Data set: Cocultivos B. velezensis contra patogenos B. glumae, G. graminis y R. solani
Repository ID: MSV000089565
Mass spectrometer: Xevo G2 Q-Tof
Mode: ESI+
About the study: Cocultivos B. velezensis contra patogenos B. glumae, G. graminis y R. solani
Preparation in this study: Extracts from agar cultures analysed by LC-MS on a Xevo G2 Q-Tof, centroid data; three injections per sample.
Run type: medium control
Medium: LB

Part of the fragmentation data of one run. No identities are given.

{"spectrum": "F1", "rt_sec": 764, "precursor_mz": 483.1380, "ions": {"74.050": 3,"109.101": 4,"119.083": 3,"121.102": 4,"124.115": 3,"133.101": 3,"147.122": 3,"149.073": 4,"156.104": 3,"156.180": 6,"179.120": 3,"200.112": 5,"207.029": 3,"207.111": 8,"210.032": 4,"220.881": 3,"223.077": 3,"226.067": 3,"260.947": 4,"266.045": 4,"267.023": 6,"268.000": 4,"270.003": 4,"281.062": 3,"283.044": 6,"284.895": 3,"286.031": 3,"331.265": 3,"353.118": 4,"357.042": 3,"361.224": 4,"361.265": 3,"363.153": 5,"420.817": 4,"471.223": 3,"483.132": 100}}

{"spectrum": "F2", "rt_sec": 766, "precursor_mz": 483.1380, "ions": {"81.072": 41,"88.019": 52,"91.050": 45,"95.065": 62,"95.086": 46,"109.100": 45,"125.099": 41,"139.055": 43,"149.074": 68,"149.129": 73,"152.079": 50,"153.093": 59,"155.083": 64,"167.105": 45,"186.084": 52,"191.184": 75,"213.048": 68,"217.127": 41,"230.248": 41,"232.268": 75,"244.269": 43,"307.722": 100,"314.092": 48,"314.340": 45,"315.344": 48,"325.229": 59,"331.211": 50,"342.841": 68,"402.286": 43,"420.818": 50,"430.276": 46,"437.226": 50,"441.196": 45,"441.328": 46,"443.233": 48,"469.204": 43}}

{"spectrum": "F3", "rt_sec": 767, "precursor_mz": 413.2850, "ions": {"171.006": 23,"189.021": 100,"190.022": 10,"301.145": 77,"302.150": 15}}

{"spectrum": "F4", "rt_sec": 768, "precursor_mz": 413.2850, "ions": {"171.009": 25,"189.019": 100,"190.021": 6,"301.143": 69,"302.149": 13}}

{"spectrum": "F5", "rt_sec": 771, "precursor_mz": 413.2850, "ions": {"73.049": 10,"116.058": 6,"171.008": 45,"172.116": 6,"189.019": 100,"190.022": 8,"250.968": 4,"251.973": 6,"267.000": 6,"299.863": 5,"301.145": 83,"302.148": 11,"340.041": 5}}

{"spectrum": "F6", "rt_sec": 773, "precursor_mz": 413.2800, "ions": {"73.050": 16,"88.033": 5,"97.102": 4,"116.054": 29,"135.117": 6,"170.999": 11,"171.012": 18,"172.009": 8,"174.132": 5,"189.018": 100,"190.023": 10,"252.963": 6,"267.001": 6,"269.982": 4,"301.145": 90,"302.149": 5,"326.965": 11,"375.096": 6,"380.213": 5}}

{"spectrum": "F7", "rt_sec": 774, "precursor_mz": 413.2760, "ions": {"116.055": 5,"120.078": 5,"171.001": 14,"171.013": 8,"172.119": 9,"189.018": 98,"191.020": 4,"211.148": 7,"219.172": 12,"224.083": 4,"250.970": 6,"258.225": 9,"267.002": 17,"268.008": 6,"301.143": 100,"302.140": 13,"326.971": 16,"387.302": 4}}

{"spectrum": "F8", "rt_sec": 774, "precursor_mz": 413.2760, "ions": {"73.048": 8,"116.055": 23,"117.062": 8,"120.093": 6,"129.071": 5,"159.116": 6,"171.006": 17,"172.007": 6,"172.118": 17,"177.144": 5,"189.019": 100,"198.123": 15,"203.994": 8,"204.077": 4,"209.949": 9,"212.062": 6,"215.126": 4,"216.210": 21,"219.178": 8,"236.189": 7,"240.004": 4,"250.972": 6,"266.011": 5,"267.006": 6,"301.147": 73,"302.145": 13,"326.968": 5,"398.683": 7,"413.272": 55}}

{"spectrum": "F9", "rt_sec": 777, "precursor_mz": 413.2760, "ions": {"57.075": 5,"88.028": 15,"101.045": 7,"116.056": 35,"135.018": 17,"143.076": 21,"151.025": 6,"171.010": 58,"171.138": 8,"172.117": 7,"173.080": 7,"189.021": 90,"211.180": 8,"226.216": 9,"301.143": 100,"303.153": 5,"304.233": 4,"326.972": 25,"327.972": 7,"380.303": 7,"396.337": 5,"413.282": 6}}

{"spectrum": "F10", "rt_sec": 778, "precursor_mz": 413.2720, "ions": {"116.047": 4,"116.057": 25,"118.066": 10,"122.114": 4,"133.017": 7,"170.049": 4,"171.009": 18,"172.012": 12,"189.018": 100,"200.061": 4,"209.198": 5,"211.955": 6,"215.150": 5,"217.175": 4,"222.940": 7,"226.251": 4,"285.055": 4,"301.141": 34,"302.140": 14,"326.969": 25,"338.344": 23,"339.340": 7,"370.282": 4,"380.299": 8,"400.176": 5,"407.333": 5,"413.270": 77}}

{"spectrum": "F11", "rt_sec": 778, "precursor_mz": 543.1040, "ions": {"543.104": 100}}

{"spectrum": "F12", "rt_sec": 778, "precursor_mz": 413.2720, "ions": {"88.022": 31,"88.072": 4,"102.090": 4,"116.056": 55,"118.052": 4,"128.062": 6,"128.149": 8,"147.093": 5,"156.148": 9,"157.094": 5,"158.060": 4,"171.014": 21,"172.012": 4,"172.117": 13,"174.102": 4,"174.126": 8,"177.981": 4,"186.218": 5,"189.020": 100,"206.183": 5,"208.233": 5,"211.963": 8,"251.967": 12,"264.147": 8,"290.324": 9,"296.064": 5,"296.107": 5,"301.140": 33,"301.157": 17,"302.146": 5,"302.171": 5,"326.966": 13,"327.964": 18,"360.092": 5,"379.342": 5,"410.233": 7}}

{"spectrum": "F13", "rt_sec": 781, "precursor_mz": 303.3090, "ions": {"67.057": 12,"77.041": 36,"79.056": 66,"80.062": 6,"81.072": 63,"82.077": 10,"83.089": 7,"91.057": 68,"92.061": 4,"93.072": 100,"94.077": 8,"95.087": 35,"105.072": 10,"107.087": 61,"108.091": 4,"109.101": 34,"121.103": 59,"135.119": 33,"136.123": 6,"149.135": 16,"163.150": 7}}

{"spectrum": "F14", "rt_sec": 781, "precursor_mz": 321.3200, "ions": {"55.058": 6,"67.056": 29,"69.073": 33,"77.041": 17,"79.056": 41,"81.072": 89,"82.078": 5,"83.088": 44,"85.064": 5,"91.057": 24,"93.072": 49,"95.088": 100,"96.092": 9,"97.067": 12,"97.104": 31,"105.073": 5,"107.088": 21,"109.104": 35,"110.106": 5,"111.083": 12,"111.119": 7,"121.104": 23,"123.120": 8,"135.119": 14,"149.135": 5}}

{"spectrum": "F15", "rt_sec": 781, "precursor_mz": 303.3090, "ions": {"67.057": 18,"77.040": 35,"79.056": 50,"80.058": 14,"81.072": 44,"83.089": 5,"91.057": 49,"93.072": 100,"94.076": 5,"95.088": 31,"105.072": 14,"106.079": 7,"107.088": 53,"108.091": 7,"109.104": 16,"121.105": 27,"135.119": 22,"136.124": 5,"149.132": 8,"256.264": 11}}

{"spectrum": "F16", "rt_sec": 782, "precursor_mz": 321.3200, "ions": {"65.040": 5,"67.056": 20,"69.073": 31,"77.041": 17,"79.057": 30,"81.072": 67,"82.072": 6,"83.088": 43,"91.057": 17,"93.072": 51,"95.088": 100,"96.091": 7,"97.067": 10,"97.103": 31,"107.087": 31,"108.090": 5,"109.103": 33,"111.118": 5,"121.104": 24,"123.119": 10,"135.121": 14,"149.137": 8}}

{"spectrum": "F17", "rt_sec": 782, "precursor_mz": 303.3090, "ions": {"65.039": 7,"67.054": 5,"77.040": 41,"79.057": 52,"81.073": 33,"88.078": 5,"91.056": 56,"93.072": 100,"95.087": 40,"105.073": 21,"107.088": 46,"108.091": 5,"109.103": 9,"119.090": 7,"121.104": 32,"135.119": 34,"149.136": 12}}

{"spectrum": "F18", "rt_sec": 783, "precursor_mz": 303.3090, "ions": {"56.059": 5,"67.056": 24,"77.041": 25,"79.056": 57,"81.073": 50,"84.090": 5,"88.079": 9,"91.056": 70,"92.061": 8,"93.072": 100,"94.076": 7,"95.088": 40,"96.090": 5,"105.073": 16,"107.088": 63,"109.104": 19,"118.087": 7,"119.092": 6,"121.103": 31,"123.124": 6,"135.122": 15,"136.124": 7,"147.116": 6,"149.132": 6,"163.153": 9,"228.906": 7,"248.988": 6,"256.264": 5}}

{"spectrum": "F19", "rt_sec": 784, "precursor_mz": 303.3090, "ions": {"67.056": 22,"74.058": 7,"77.041": 32,"79.057": 60,"81.072": 51,"82.078": 6,"88.022": 7,"88.079": 29,"91.057": 100,"93.072": 60,"94.078": 9,"95.087": 60,"105.072": 6,"107.087": 46,"109.099": 6,"109.108": 12,"110.109": 8,"121.105": 33,"134.106": 4,"135.122": 25,"149.124": 6,"149.137": 12,"151.150": 5,"213.244": 8,"256.270": 28,"265.022": 8}}

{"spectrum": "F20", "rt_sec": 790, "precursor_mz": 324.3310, "ions": {"86.099": 46,"87.103": 2,"142.126": 3,"156.141": 3,"324.330": 100}}

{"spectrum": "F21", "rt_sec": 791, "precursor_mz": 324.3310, "ions": {"86.099": 41,"87.102": 2,"142.123": 3,"156.145": 2,"324.330": 100}}

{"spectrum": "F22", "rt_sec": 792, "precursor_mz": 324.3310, "ions": {"86.099": 38,"87.102": 3,"142.126": 3,"156.138": 2,"170.157": 2,"324.330": 100}}

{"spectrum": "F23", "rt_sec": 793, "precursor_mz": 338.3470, "ions": {"67.057": 21,"69.073": 63,"70.070": 5,"71.089": 11,"72.082": 6,"77.042": 29,"79.057": 50,"80.058": 6,"81.073": 80,"83.051": 12,"83.088": 100,"84.089": 8,"85.104": 10,"86.062": 14,"86.099": 7,"91.057": 31,"93.072": 94,"94.076": 10,"95.088": 100,"96.087": 6,"97.067": 44,"97.103": 75,"100.079": 28,"105.072": 10,"107.088": 53,"109.104": 35,"111.084": 20,"111.119": 17,"114.093": 9,"121.104": 37,"123.119": 8,"125.098": 7,"135.121": 33,"139.114": 13,"149.135": 10,"296.331": 15}}

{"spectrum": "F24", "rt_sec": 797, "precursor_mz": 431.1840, "ions": {"401.135": 12,"415.151": 100,"416.156": 42,"417.155": 11,"431.183": 95}}

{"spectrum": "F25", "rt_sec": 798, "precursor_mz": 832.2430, "ions": {"73.049": 8,"147.068": 42,"149.048": 12,"207.035": 23,"221.087": 69,"222.089": 9,"267.003": 53,"268.004": 9,"268.989": 8,"281.055": 100,"282.055": 18,"283.052": 7,"326.970": 19,"327.970": 4,"341.022": 40,"342.022": 9,"355.073": 73,"356.074": 15,"357.073": 6,"400.988": 13,"401.987": 4,"415.040": 10,"813.624": 5}}

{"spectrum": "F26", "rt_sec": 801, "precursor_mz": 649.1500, "ions": {"73.049": 17,"147.068": 46,"148.073": 4,"149.048": 8,"207.036": 26,"221.087": 17,"267.003": 19,"281.052": 12,"324.990": 22,"325.991": 5,"341.022": 100,"342.017": 9,"355.074": 8,"400.987": 5,"401.995": 4,"649.151": 4}}

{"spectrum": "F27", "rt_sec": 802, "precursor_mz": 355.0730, "ions": {"73.050": 62,"74.050": 5,"88.024": 4,"178.965": 5,"222.941": 16,"250.971": 100,"251.971": 13,"252.952": 14,"252.980": 6,"267.003": 63,"267.999": 23,"268.980": 6,"269.004": 4,"285.016": 4,"324.989": 16}}

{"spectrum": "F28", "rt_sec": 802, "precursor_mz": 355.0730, "ions": {"73.050": 61,"116.055": 8,"165.984": 4,"178.965": 4,"207.001": 5,"207.033": 7,"222.940": 15,"224.933": 9,"250.969": 100,"251.975": 18,"252.958": 37,"254.939": 9,"267.003": 76,"268.000": 25,"268.983": 9,"269.006": 9,"313.348": 5,"324.988": 17}}

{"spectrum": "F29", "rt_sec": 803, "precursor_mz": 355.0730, "ions": {"73.049": 80,"74.051": 11,"87.046": 4,"97.049": 4,"99.059": 6,"111.060": 5,"116.055": 6,"166.990": 6,"222.936": 15,"224.933": 5,"248.993": 6,"250.971": 100,"251.973": 22,"252.947": 10,"252.964": 26,"254.926": 4,"267.003": 63,"268.000": 19,"268.020": 12,"268.992": 15,"269.008": 4,"324.995": 7,"325.994": 9}}

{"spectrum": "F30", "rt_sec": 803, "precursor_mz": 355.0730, "ions": {"55.053": 6,"73.050": 100,"88.023": 8,"97.105": 7,"107.097": 6,"116.055": 7,"127.059": 5,"165.985": 4,"178.961": 8,"199.969": 6,"222.937": 19,"224.907": 5,"250.971": 84,"251.972": 25,"252.954": 23,"253.948": 5,"261.922": 6,"267.001": 55,"268.009": 13,"268.989": 17,"269.982": 7,"314.336": 7,"324.989": 15}}

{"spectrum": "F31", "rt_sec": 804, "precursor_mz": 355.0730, "ions": {"61.013": 5,"73.047": 19,"74.047": 4,"75.047": 9,"80.062": 6,"85.054": 5,"95.092": 10,"97.049": 5,"99.064": 9,"101.044": 4,"107.090": 6,"110.035": 6,"116.056": 11,"134.092": 6,"138.972": 4,"145.091": 10,"153.860": 4,"167.982": 4,"185.115": 5,"197.126": 5,"203.167": 6,"221.029": 5,"222.936": 35,"250.973": 100,"251.970": 31,"252.962": 7,"267.003": 54,"268.008": 12,"268.988": 26,"270.229": 5,"271.003": 7,"275.241": 5,"298.312": 5,"324.985": 12,"339.294": 6,"341.020": 7}}

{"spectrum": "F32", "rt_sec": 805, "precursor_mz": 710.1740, "ions": {"347.219": 9,"348.224": 2,"403.241": 2,"404.253": 1,"683.483": 2,"684.493": 1,"708.171": 3,"710.172": 100}}

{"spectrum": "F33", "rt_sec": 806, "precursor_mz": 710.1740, "ions": {"347.223": 14,"348.231": 2,"403.247": 3,"683.492": 5,"684.489": 1,"696.910": 1,"708.181": 3,"710.172": 100}}

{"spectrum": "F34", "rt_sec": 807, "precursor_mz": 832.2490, "ions": {"73.049": 8,"147.068": 38,"149.048": 9,"207.036": 22,"221.088": 71,"222.088": 8,"223.082": 4,"267.003": 56,"268.002": 8,"268.988": 8,"281.054": 100,"282.055": 17,"283.053": 5,"324.988": 5,"326.969": 19,"341.021": 38,"342.021": 8,"355.074": 72,"356.074": 15,"357.069": 8,"400.989": 14,"415.039": 10,"813.620": 5}}

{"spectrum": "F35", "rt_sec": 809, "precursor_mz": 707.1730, "ions": {"95.091": 1,"133.099": 1,"207.033": 1,"270.994": 1,"341.017": 1,"403.879": 1,"690.400": 1,"693.138": 1,"707.173": 100}}

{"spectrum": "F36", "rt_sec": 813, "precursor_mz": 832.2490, "ions": {"73.049": 7,"147.069": 37,"149.048": 9,"207.036": 19,"221.088": 62,"222.088": 9,"267.003": 49,"268.004": 7,"268.987": 9,"281.054": 100,"282.053": 14,"283.053": 7,"326.971": 18,"341.022": 33,"342.023": 10,"343.020": 4,"355.074": 66,"356.073": 15,"357.073": 5,"400.989": 12,"401.990": 4,"415.043": 6,"813.628": 5}}

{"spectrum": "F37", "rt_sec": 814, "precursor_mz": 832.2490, "ions": {"73.049": 10,"147.068": 39,"149.048": 9,"207.036": 23,"221.087": 70,"222.088": 8,"267.001": 51,"268.004": 6,"268.989": 9,"281.054": 100,"282.055": 15,"283.050": 6,"324.990": 5,"326.969": 18,"341.021": 35,"342.022": 7,"355.073": 69,"356.074": 15,"357.071": 5,"400.990": 13,"401.990": 4,"415.041": 9,"813.620": 7,"814.627": 4}}

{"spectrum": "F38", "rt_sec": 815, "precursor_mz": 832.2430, "ions": {"73.050": 10,"147.068": 42,"149.049": 12,"207.035": 18,"221.088": 69,"222.088": 11,"265.021": 4,"267.002": 54,"268.003": 7,"268.985": 7,"281.055": 100,"282.056": 15,"283.053": 6,"324.990": 5,"326.970": 16,"341.021": 37,"342.021": 9,"355.073": 79,"356.074": 15,"357.071": 6,"400.989": 14,"415.040": 11,"813.620": 7}}

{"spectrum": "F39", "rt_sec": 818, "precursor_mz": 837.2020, "ions": {"147.067": 1,"221.089": 1,"222.093": 1,"223.084": 1,"267.001": 1,"268.003": 1,"269.001": 1,"281.055": 1,"282.053": 1,"283.054": 1,"358.070": 1,"837.201": 100}}

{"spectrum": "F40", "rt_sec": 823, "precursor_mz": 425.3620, "ions": {"81.069": 4,"95.087": 5,"121.069": 4,"122.072": 2,"133.052": 58,"134.052": 8,"135.041": 2,"135.114": 8,"137.101": 3,"149.047": 23,"150.049": 7,"164.086": 4,"165.095": 22,"166.100": 6,"203.118": 3,"205.131": 4,"425.365": 100}}
